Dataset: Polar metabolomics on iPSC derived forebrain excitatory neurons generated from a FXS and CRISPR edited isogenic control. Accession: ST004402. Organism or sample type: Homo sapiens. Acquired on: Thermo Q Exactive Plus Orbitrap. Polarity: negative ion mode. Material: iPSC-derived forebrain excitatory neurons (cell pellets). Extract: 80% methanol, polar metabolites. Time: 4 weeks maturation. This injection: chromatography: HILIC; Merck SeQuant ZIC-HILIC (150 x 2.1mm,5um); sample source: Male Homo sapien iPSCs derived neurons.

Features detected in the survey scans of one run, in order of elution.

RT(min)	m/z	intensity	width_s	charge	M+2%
9.54	97.003	3.9e4	6	-	-
9.54	164.057	3.5e4	12	-	-
9.57	356.037	2.0e5	6	1	-
9.57	321.094	1.9e5	16	1	-
9.57	303.013	1.5e5	6	-	-
9.57	217.989	6.4e4	7	-	-
9.57	275.125	5.4e4	10	1	-
9.57	161.993	5.2e4	9	-	-
9.57	323.078	4.4e4	9	-	-
9.57	444.032	4.8e4	5	-	-
9.59	157.013	1.5e5	17	-	-
9.59	95.013	6.1e4	29	-	-
9.59	281.031	1.7e5	7	-	-
9.59	312.995	7.4e4	7	-	-
9.59	400.990	6.3e4	5	-	-
9.61	163.024	2.4e5	13	-	-
9.61	259.971	1.6e5	8	-	-
9.61	167.996	1.3e5	10	-	-
9.61	209.030	7.7e4	13	-	-
9.61	297.956	5.4e4	4	-	-
9.61	334.055	4.1e4	4	-	-
9.61	363.034	3.8e4	4	-	-
9.62	411.024	1.1e5	4	1	-
9.62	314.958	9.2e4	4	-	-
9.62	332.969	4.6e4	4	-	-
9.64	229.012	1.4e5	7	-	-
9.64	193.044	9.9e4	9	-	-
9.64	357.948	9.3e4	6	-	-
9.64	201.089	3.9e4	36	-	-
9.64	298.002	3.9e4	4	-	-
9.64	298.998	1.2e5	5	-	-
9.64	261.029	5.3e4	6	-	-
9.64	335.966	5.2e4	10	-	-
9.66	152.001	8.1e4	65	-	-
9.66	203.057	5.8e4	39	-	-
9.66	151.061	5.2e4	20	-	-
9.66	167.001	4.5e4	9	-	-
9.67	672.939	4.5e4	9	-	-
9.69	201.078	1.2e5	42	-	-
9.69	200.057	9.8e4	42	-	-
9.69	143.035	6.4e4	22	-	-
9.69	433.943	5.0e4	13	-	-
9.69	172.070	4.8e4	7	-	-
9.69	292.016	4.5e4	12	-	-
9.69	94.040	4.3e4	7	-	-
9.69	219.088	4.2e4	19	-	-
9.69	180.077	4.1e4	20	-	-
9.69	273.111	3.6e4	4	-	-
9.71	162.066	2.5e5	42	-	-
9.71	96.959	2.2e5	9	-	-
9.71	219.978	2.0e5	12	-	-
9.71	138.066	1.8e5	22	-	-
9.71	173.046	1.7e5	42	-	-
9.71	146.071	1.6e5	42	-	-
9.71	117.019	1.5e5	13	-	-
9.71	194.936	1.4e5	6	-	-
9.71	120.019	1.2e5	19	-	-
9.71	96.963	1.2e5	6	-	-
9.71	108.055	1.2e5	40	-	-
9.71	166.061	1.1e5	40	-	-
9.71	191.057	9.9e4	22	-	-
9.71	178.061	9.7e4	22	-	-
9.71	199.062	9.3e4	9	-	-
9.71	136.948	9.2e4	39	-	-
9.71	158.071	8.7e4	40	-	-
9.71	162.078	8.0e4	39	-	-
9.71	158.035	7.6e4	40	-	-
9.71	104.024	7.5e4	7	-	-
9.71	176.046	7.4e4	20	-	-
9.71	155.035	7.3e4	25	-	-
9.71	162.030	7.0e4	40	-	-
9.71	176.082	6.4e4	39	-	-
9.71	280.036	6.2e4	16	-	-
9.71	149.035	5.7e4	14	-	-
9.71	188.093	5.6e4	39	-	-
9.71	139.006	5.0e4	17	-	-
9.71	108.032	4.9e4	7	-	-
9.71	215.093	4.3e4	13	-	-
9.71	187.073	4.2e4	6	-	-
9.71	158.054	4.2e4	13	-	-
9.71	220.084	4.1e4	3	-	-
9.71	186.041	3.7e4	6	-	-
9.71	140.016	3.5e4	10	-	-
9.72	531.920	5.6e4	14	-	-
9.73	96.937	2.5e5	7	-	-
9.73	96.998	1.4e5	12	-	-
9.73	108.038	1.2e5	25	-	-
9.73	78.980	8.7e4	12	-	-
9.73	118.003	8.0e4	7	-	-
9.73	98.035	6.5e4	23	-	-
9.73	94.037	4.3e4	16	-	-
9.76	457.889	1.1e5	10	1	-
9.78	236.902	2.4e5	20	-	-
9.78	333.059	2.2e5	15	1	-
9.78	152.926	1.1e5	43	-	-
9.78	357.000	6.4e4	11	-	-
9.78	94.971	4.4e4	10	-	-
9.81	488.878	1.7e5	23	-	-
9.81	130.929	7.1e4	6	-	-
9.81	428.847	5.6e4	71	-	-
9.81	152.995	3.8e4	10	-	-
9.81	475.990	3.7e4	13	-	-
9.81	232.893	3.6e4	10	-	-
9.81	259.022	2.6e5	14	1	-
9.81	554.780	3.5e4	23	-	-
9.83	174.946	2.6e5	25	-	-
9.83	96.978	2.5e5	6	-	-
9.83	176.928	2.1e5	12	-	-
9.83	176.943	2.1e5	14	-	-
9.83	198.917	1.9e5	30	-	-
9.83	316.869	1.8e5	20	-	-
9.83	195.950	1.1e5	16	-	-
9.83	308.058	9.3e4	27	-	-
9.83	136.961	7.0e4	45	-	-
9.83	221.060	6.7e4	16	-	-
9.83	176.859	6.4e4	14	-	-
9.83	194.917	4.3e4	16	-	-
9.83	127.003	4.1e4	9	-	-
9.83	248.079	3.4e4	4	-	-
9.85	118.950	1.3e5	33	-	-
9.85	99.007	8.6e4	19	-	-
9.85	176.959	6.2e4	12	-	-
9.85	684.832	6.1e4	10	-	-
9.85	182.996	6.0e4	29	-	-
9.85	294.928	6.0e4	17	-	-
9.85	72.008	5.1e4	10	-	-
9.85	140.034	4.9e4	6	-	-
9.85	230.991	4.1e4	7	-	-
9.85	274.181	3.8e4	10	-	-
9.85	158.126	3.4e4	7	-	-
9.88	189.003	2.2e5	14	-	-
9.88	194.937	2.1e5	19	-	-
9.88	96.959	1.7e5	6	-	-
9.88	194.938	1.7e5	22	-	-
9.88	436.828	1.4e5	29	-	-
9.88	155.035	1.4e5	7	-	-
9.88	168.990	9.6e4	13	-	-
9.88	586.855	8.0e4	20	-	-
9.88	172.051	7.1e4	17	-	-
9.88	398.886	6.9e4	19	-	-
9.88	176.046	6.4e4	7	-	-
9.88	94.037	4.4e4	10	-	-
9.90	176.927	2.0e5	14	-	-
9.90	96.999	1.9e5	20	-	-
9.90	194.956	1.4e5	14	-	-
9.90	125.023	8.3e4	14	-	-
9.90	277.033	7.1e4	9	-	-
9.90	317.058	6.9e4	12	1	-
9.90	141.018	4.8e4	19	-	-
9.90	192.066	4.8e4	10	-	-
9.90	182.057	4.6e4	6	-	-
9.90	149.054	4.4e4	7	-	-
9.93	96.973	1.6e5	13	-	-
9.93	96.978	9.9e4	9	-	-
9.93	280.068	7.4e4	13	-	-
9.93	526.825	6.8e4	37	-	-
9.93	119.035	3.9e4	6	-	-
9.95	165.018	9.2e4	14	-	-
9.95	130.929	5.5e4	83	-	-
9.97	96.938	1.2e5	12	-	-
9.97	610.800	1.1e5	28	-	-
9.97	225.061	8.3e4	14	-	-
9.97	94.971	5.5e4	6	-	-
9.97	510.861	5.1e4	38	-	-
10.00	412.883	1.9e5	65	-	-
10.00	289.033	5.3e4	13	-	-
10.00	298.859	4.9e4	25	-	-
10.00	412.870	1.1e5	74	-	-
10.02	108.038	1.5e5	33	-	-
10.02	137.939	1.3e5	39	-	-
10.02	146.054	1.3e5	17	-	-
10.02	147.030	1.2e5	17	-	-
10.02	196.062	1.1e5	17	-	-
10.02	169.051	1.0e5	9	-	-
10.02	174.078	9.8e4	7	-	-
10.02	200.057	8.5e4	16	-	-
10.02	191.093	8.2e4	7	-	-
10.02	185.046	7.3e4	7	-	-
10.02	197.083	6.8e4	6	-	-
10.02	177.041	6.4e4	17	-	-
10.02	162.030	6.1e4	12	-	-
10.02	215.093	6.1e4	26	-	-
10.02	250.057	5.5e4	14	-	-
10.02	219.088	5.1e4	7	-	-
10.02	190.061	5.0e4	6	-	-
10.02	149.035	5.0e4	12	-	-
10.02	172.070	5.0e4	7	-	-
10.02	218.068	4.9e4	16	-	-
10.02	147.055	4.9e4	6	-	-
10.02	187.073	4.7e4	10	-	-
10.02	135.038	4.2e4	6	-	-
10.02	187.098	3.7e4	7	-	-
10.02	170.071	3.5e4	6	-	-
10.05	94.003	1.3e5	12	-	-
10.05	137.046	8.0e4	12	-	-
10.05	203.057	6.6e4	6	-	-
10.05	151.062	6.3e4	16	-	-
10.05	144.019	6.2e4	12	-	-
10.05	108.032	5.9e4	16	-	-
10.05	217.073	5.9e4	16	-	-
10.05	119.035	5.7e4	7	-	-
10.05	212.057	5.6e4	7	-	-
10.05	131.043	4.6e4	6	-	-
10.05	117.045	4.4e4	13	-	-
10.07	149.008	7.9e4	13	-	-
10.07	116.034	6.1e4	81	-	-
10.10	111.008	3.9e4	6	-	-
10.10	361.089	4.7e4	12	-	-
10.12	534.805	5.6e4	67	-	-
10.12	507.993	5.0e4	19	-	-
10.12	158.126	4.9e4	25	-	-
10.12	560.141	4.7e4	13	-	-
10.12	196.012	4.6e4	9	-	-
10.14	78.961	9.3e4	28	-	-
10.14	263.475	3.9e4	16	-	-
10.14	103.039	3.4e4	15	-	-
10.17	506.992	1.8e5	19	-	-
10.17	527.957	1.1e5	19	-	-
10.17	207.014	8.2e4	15	-	-
10.17	339.200	7.4e4	36	-	-
10.17	115.029	5.3e4	16	-	-
10.19	311.169	1.2e5	40	1	-
10.19	104.024	7.8e4	16	-	-
10.19	258.978	6.7e4	11	-	-
10.19	185.154	5.2e4	38	-	-
10.19	356.955	4.8e4	10	-	-
10.19	94.971	3.7e4	17	-	-
10.19	141.066	3.7e4	7	-	-
10.20	265.148	5.6e4	41	1	-
10.20	423.162	4.5e4	35	-	-
10.20	625.949	4.0e4	25	-	-
10.22	117.020	1.6e5	9	-	-
10.22	96.965	1.5e5	4	-	-
10.22	272.089	1.2e5	10	-	-
10.22	205.073	1.1e5	15	-	-
10.22	187.073	5.8e4	12	-	-
10.22	180.077	5.7e4	9	-	-
10.22	197.057	5.6e4	13	-	-
10.22	219.088	5.2e4	13	-	-
10.22	409.146	4.7e4	31	-	-
10.22	115.050	4.6e4	9	-	-
10.22	100.003	4.4e4	23	-	-
10.22	126.055	4.2e4	7	-	-
10.22	218.104	4.0e4	15	-	-
10.22	176.065	3.9e4	13	-	-
10.22	131.060	3.8e4	9	-	-
10.22	397.058	3.7e4	9	-	-
10.22	168.041	3.4e4	7	-	-
10.24	89.013	1.3e5	16	-	-
10.24	325.184	1.2e5	39	-	-
10.24	132.019	1.1e5	15	-	-
10.24	366.077	8.1e4	10	-	-
10.24	177.041	6.4e4	13	-	-
10.24	172.070	6.3e4	13	-	-
10.24	217.073	6.2e4	13	-	-
10.24	137.046	5.7e4	13	-	-
10.24	164.065	5.7e4	12	-	-
10.24	160.070	5.3e4	13	-	-
10.24	108.032	5.2e4	15	-	-
10.24	187.098	5.1e4	7	-	-
10.24	144.019	5.0e4	12	-	-
10.24	201.089	4.9e4	13	-	-
10.24	126.030	4.9e4	17	-	-
10.24	215.068	4.7e4	9	-	-
10.24	94.037	4.7e4	17	-	-
10.24	189.041	4.6e4	7	-	-
10.24	124.039	4.5e4	116	-	-
10.24	141.030	4.5e4	20	-	-
10.24	181.051	4.2e4	7	-	-
10.24	122.054	4.2e4	9	-	-
10.24	131.043	4.1e4	13	-	-
10.24	119.035	4.1e4	6	-	-
10.24	109.003	3.9e4	6	-	-
10.24	186.067	3.9e4	9	-	-
10.24	134.054	3.8e4	10	-	-
10.24	178.073	3.8e4	9	-	-
10.24	188.082	3.6e4	15	-	-
10.25	396.054	1.8e5	10	-	-
10.25	462.059	1.1e5	10	1	-
10.25	317.099	4.7e4	10	1	-
10.27	178.883	1.1e5	51	-	-
10.27	139.006	6.8e4	39	-	-
10.27	297.153	5.3e4	39	-	-
10.27	386.064	5.2e4	10	-	-
10.27	123.030	5.0e4	17	-	-
10.27	197.894	4.5e4	41	-	-
10.27	306.077	4.3e4	13	1	-
10.27	220.084	4.1e4	14	-	-
10.27	126.019	3.9e4	28	-	-
10.29	365.086	2.6e5	10	1	4
10.29	170.996	2.4e5	70	-	-
10.29	103.998	5.6e4	29	-	-
10.29	189.051	4.7e4	12	-	-
10.31	96.008	1.6e5	15	-	-
10.31	179.019	5.6e4	9	-	-
10.34	132.039	7.6e4	13	-	-
10.34	119.035	5.3e4	6	-	-
10.34	132.029	4.8e4	9	-	-
10.34	192.077	3.8e4	13	-	-
10.36	259.022	1.7e5	11	-	-
10.36	165.091	4.1e4	12	-	-
10.36	357.000	3.9e4	12	-	-
10.37	241.012	1.2e5	12	-	-
10.39	192.066	4.6e4	25	-	-
10.41	425.081	1.2e5	13	1	7
10.41	143.070	5.8e4	94	-	-
10.41	111.008	4.2e4	17	-	-
10.41	303.107	4.1e4	6	-	-
10.41	303.254	3.4e4	7	-	-
10.41	545.103	4.3e4	12	-	-
10.43	75.771	4.6e4	7	-	-
10.43	78.960	4.5e4	6	-	-
10.43	540.994	3.6e4	15	-	-
10.44	423.043	1.6e5	10	1	-
10.44	325.065	1.1e5	12	1	-
10.44	618.997	4.3e4	13	-	-
10.46	151.037	1.2e5	12	-	-
10.46	489.077	8.0e4	14	-	-
10.46	286.070	3.8e4	12	-	-
10.46	615.260	7.7e4	15	1	-
10.46	226.035	7.7e4	12	-	-
10.46	461.027	7.3e4	14	-	-
10.46	403.009	4.3e4	10	-	-
10.48	303.065	1.2e5	12	-	-
10.48	130.032	1.1e5	13	-	-
10.48	252.952	6.2e4	8	-	-
10.48	607.175	6.1e4	9	1	-
10.48	306.091	3.6e4	13	-	-
10.49	443.017	1.2e5	13	1	21
10.49	521.020	1.1e5	12	1	-
10.49	643.291	4.8e4	16	1	-
10.51	158.046	2.6e5	9	-	-
10.51	160.062	2.3e5	9	-	-
10.51	134.071	2.1e5	9	-	-
10.51	135.030	2.1e5	6	-	-
10.51	228.089	1.9e5	5	1	-
10.51	225.089	1.9e5	5	1	-
10.51	135.067	1.8e5	9	-	-
10.51	96.055	1.7e5	9	-	-
10.51	76.003	1.6e5	6	-	-
10.51	151.062	1.5e5	6	-	-
10.51	169.051	1.5e5	10	-	-
10.51	176.057	1.4e5	6	-	-
10.51	98.035	1.4e5	6	-	-
10.51	241.084	1.4e5	9	-	-
10.51	143.035	1.3e5	6	-	-
10.51	137.046	1.3e5	9	-	-
10.51	104.024	1.2e5	9	-	-
10.51	230.104	1.2e5	3	-	-
10.51	118.003	1.2e5	6	-	-
10.51	148.062	1.2e5	7	-	-
10.51	84.019	1.2e5	6	-	-
10.51	119.035	1.1e5	4	-	-
10.51	94.040	1.1e5	6	-	-
10.51	255.100	1.1e5	6	-	-
10.51	132.039	1.1e5	7	-	-
10.51	237.089	1.1e5	9	-	-
10.51	229.084	1.1e5	6	-	-
10.51	126.030	1.0e5	4	-	-
10.51	149.035	9.4e4	7	-	-
10.51	147.055	9.4e4	4	-	-
10.51	149.054	9.3e4	10	-	-
10.51	115.029	9.3e4	6	-	-
10.51	224.094	9.2e4	3	-	-
10.51	239.105	9.2e4	5	-	-
10.51	115.014	9.1e4	9	-	-
10.51	223.073	8.6e4	8	-	-
10.51	155.045	8.5e4	17	-	-
10.51	93.044	8.3e4	9	-	-
10.51	218.104	8.1e4	6	-	-
10.51	201.089	8.0e4	7	-	-
10.51	187.073	7.9e4	19	-	-
10.51	172.070	7.9e4	20	-	-
10.51	153.030	7.8e4	6	-	-
10.51	164.057	7.5e4	4	-	-
10.51	227.068	7.4e4	4	-	-
10.51	180.077	7.4e4	12	-	-
10.51	230.068	7.1e4	4	-	-
10.51	244.084	7.0e4	4	-	-
10.51	629.275	6.7e4	15	-	-
10.51	189.041	6.7e4	7	-	-
10.51	257.116	6.5e4	4	-	-
10.51	192.077	6.4e4	10	-	-
10.51	108.032	6.3e4	19	-	-
10.51	164.065	6.3e4	7	-	-
10.51	144.019	6.2e4	10	-	-
10.51	217.084	6.2e4	6	-	-
10.51	197.083	6.0e4	7	-	-
10.51	160.070	5.8e4	9	-	-
10.51	187.098	5.8e4	13	-	-
10.51	170.071	5.7e4	7	-	-
10.51	215.068	5.7e4	15	-	-
10.51	259.095	5.4e4	6	-	-
10.51	181.051	5.4e4	10	-	-
10.51	141.066	5.2e4	19	-	-
10.51	176.065	5.1e4	7	-	-
10.51	240.100	5.1e4	3	-	-
10.51	231.088	5.1e4	4	-	-
10.51	197.057	5.1e4	7	-	-
10.51	271.095	5.0e4	7	-	-
